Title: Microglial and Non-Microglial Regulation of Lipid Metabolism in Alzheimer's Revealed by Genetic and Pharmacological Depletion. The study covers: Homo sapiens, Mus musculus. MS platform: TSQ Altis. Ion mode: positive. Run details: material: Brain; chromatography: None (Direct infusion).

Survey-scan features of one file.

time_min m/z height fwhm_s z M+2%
6.27 878.5 4.9e5 30 - -
6.27 844.1 4.3e5 8 - -
6.27 962.0 4.0e5 6 - -
6.27 828.2 4.0e5 14 - -
6.27 627.7 3.8e5 9 - -
6.29 821.9 4.3e5 7 - -
6.29 917.9 4.1e5 7 - -
6.30 942.6 5.3e5 5 - -
6.30 624.5 4.3e5 14 - -
6.30 986.7 3.5e5 10 - -
6.31 983.4 4.2e5 42 - -
6.31 988.6 3.6e5 46 - -
6.33 636.1 5.3e5 11 - -
6.33 747.7 4.5e5 12 - -
6.33 870.4 4.3e5 26 - -
6.34 834.6 6.2e5 85 - -
6.34 933.3 4.2e5 6 - -
6.34 877.3 4.0e5 9 - -
6.34 925.1 3.7e5 37 - -
6.35 917.6 8.0e5 4 1 -
6.35 612.7 5.5e5 7 - -
6.35 611.6 4.3e5 22 - -
6.35 749.8 4.1e5 6 - -
6.35 731.9 3.7e5 10 - -
6.35 977.8 3.5e5 14 - -
6.37 658.3 6.8e5 14 - -
6.37 829.1 4.1e5 9 - -
6.37 865.6 4.1e5 16 - -
6.37 969.8 3.9e5 23 - -
6.37 990.8 3.8e5 18 - -
6.37 622.1 3.6e5 4 - -
6.37 977.0 3.5e5 25 - -
6.38 627.3 6.4e5 60 - -
6.38 889.5 3.9e5 20 - -
6.38 908.2 3.9e5 11 - -
6.39 937.7 5.6e5 22 - -
6.39 910.0 3.8e5 10 - -
6.41 824.4 5.1e5 32 - -
6.41 687.7 3.9e5 5 - -
6.42 957.3 3.8e5 14 - -
6.43 608.9 4.4e5 10 - -
6.43 906.6 4.2e5 18 - -
6.45 966.4 6.5e5 19 - -
6.45 965.4 5.6e5 29 - -
6.45 620.5 4.4e5 25 - -
6.45 936.0 4.2e5 20 - -
6.45 888.7 4.1e5 13 - -
6.45 851.8 3.8e5 6 - -
6.45 892.1 3.5e5 17 - -
6.46 659.7 4.8e5 12 - -
6.47 714.5 1.1e6 4 - -
6.47 910.7 6.1e5 16 1 -
6.47 778.8 5.0e5 11 - -
6.47 751.0 4.3e5 9 - -
6.47 883.4 3.9e5 10 - -
6.47 864.0 3.8e5 6 - -
6.47 689.1 3.7e5 6 - -
6.47 846.0 3.5e5 16 - -
6.47 989.9 3.5e5 20 1 -
6.47 974.1 3.5e5 16 - -
6.49 690.6 7.9e5 7 - -
6.49 830.5 5.4e5 23 - -
6.49 953.7 4.1e5 36 - -
6.49 654.1 3.8e5 16 - -
6.49 940.4 3.6e5 12 - -
6.50 749.0 4.7e5 5 - -
6.50 877.6 4.3e5 101 - -
6.50 917.4 4.2e5 10 - -
6.50 822.1 4.0e5 6 - -
6.50 987.4 4.0e5 26 - -
6.50 872.0 4.0e5 10 - -
6.51 625.1 6.1e5 50 - -
6.51 881.5 5.6e5 26 - -
6.51 858.5 5.2e5 18 - -
6.51 626.5 4.6e5 8 - -
6.51 729.9 4.3e5 18 - -
6.53 744.5 6.3e5 15 - -
6.53 827.4 5.8e5 38 - -
6.53 907.4 4.2e5 14 - -
6.53 895.1 3.7e5 21 - -
6.53 928.0 3.6e5 8 - -
6.54 901.6 1.1e6 8 - -
6.54 689.5 9.5e5 14 - -
6.54 628.2 4.8e5 10 - -
6.54 880.1 4.4e5 18 - -
6.55 918.2 3.7e5 8 - -
6.55 874.8 3.7e5 4 - -
6.57 994.8 5.1e5 21 - -
6.57 998.6 4.3e5 14 - -
6.57 932.3 3.9e5 6 - -
6.57 643.9 3.8e5 23 - -
6.58 731.5 5.6e5 32 - -
6.58 951.2 4.2e5 9 - -
6.58 896.1 4.1e5 11 - -
6.58 625.7 4.0e5 21 - -
6.58 986.7 3.8e5 11 - -
6.58 981.7 3.5e5 26 1 -
6.59 880.6 6.6e5 30 - -
6.59 688.0 4.9e5 8 - -
6.59 962.0 4.8e5 6 - -
6.59 743.9 4.0e5 5 - -
6.59 919.8 3.6e5 28 - -
6.59 956.9 3.5e5 5 - -
6.61 909.7 5.9e5 15 - -
6.61 860.7 4.3e5 13 - -
6.61 984.7 3.9e5 28 - -
6.61 965.0 3.8e5 15 - -
6.61 904.6 3.8e5 9 - -
6.61 747.0 3.7e5 10 - -
6.62 900.7 7.3e5 3 - -
6.62 734.9 4.7e5 10 - -
6.62 976.5 3.7e5 32 - -
6.63 894.7 4.8e5 11 - -
6.63 894.0 4.2e5 7 - -
6.63 915.4 4.2e5 14 - -
6.63 627.8 4.1e5 10 - -
6.63 864.9 3.9e5 8 - -
6.65 609.7 4.8e5 9 - -
6.66 882.4 4.0e5 22 - -
6.66 648.8 3.9e5 23 - -
6.66 983.8 3.7e5 26 - -
6.67 895.6 5.4e5 16 - -
6.69 928.6 1.1e6 6 - -
6.70 857.5 1.1e6 6 - -
6.70 928.4 4.6e5 8 - -
6.70 862.1 3.8e5 42 - -
6.70 887.3 3.8e5 7 - -
6.70 667.7 3.8e5 14 - -
6.71 659.0 4.3e5 6 - -
6.71 688.0 3.8e5 10 - -
6.73 719.6 6.3e5 11 - -
6.73 623.1 4.9e5 6 - -
6.73 878.1 4.5e5 14 - -
6.73 952.7 4.3e5 8 - -
6.73 974.5 3.5e5 21 - -
6.74 778.8 5.5e5 10 - -
6.74 884.1 3.8e5 8 - -
6.75 883.2 4.0e5 10 - -
6.77 831.7 3.9e5 7 - -
6.77 901.8 3.7e5 8 - -
6.77 971.4 3.7e5 13 - -
6.77 872.4 3.6e5 4 - -
6.78 638.4 8.7e5 6 - -
6.78 639.4 7.9e5 6 - -
6.78 637.4 6.8e5 18 - -
6.78 732.6 5.9e5 13 - -
6.78 745.5 4.9e5 13 - -
6.78 843.8 4.1e5 8 - -
6.78 911.1 3.9e5 10 - -
6.78 986.8 3.8e5 10 - -
6.79 919.3 4.4e5 13 - -
6.79 891.3 3.9e5 10 - -
6.79 906.0 3.9e5 6 - -
6.79 967.7 3.5e5 10 - -
6.79 996.8 3.5e5 14 - -
6.81 721.3 6.1e5 11 - -
6.81 981.5 5.6e5 10 - -
6.81 637.9 3.6e5 6 - -
6.82 729.5 4.7e5 26 - -
6.82 657.7 4.0e5 10 - -
6.82 943.1 3.5e5 13 - -
6.83 785.8 5.1e5 7 - -
6.83 718.1 4.7e5 23 - -
6.83 708.1 4.3e5 6 - -
6.83 709.2 4.0e5 6 - -
6.85 710.7 6.6e5 4 - -
6.85 803.7 5.4e5 5 - -
6.85 827.9 4.8e5 7 - -
6.85 663.1 4.7e5 12 - -
6.85 881.0 3.9e5 15 - -
6.86 610.2 6.0e5 8 - -
6.86 673.1 5.4e5 14 - -
6.87 637.0 4.1e5 6 - -
6.87 874.7 4.1e5 15 - -
6.87 626.8 3.9e5 18 - -
6.89 745.6 5.1e5 7 - -
6.89 653.7 4.0e5 7 - -
6.89 920.6 3.9e5 29 - -
6.89 904.8 3.5e5 6 - -
6.93 893.5 3.8e5 16 - -
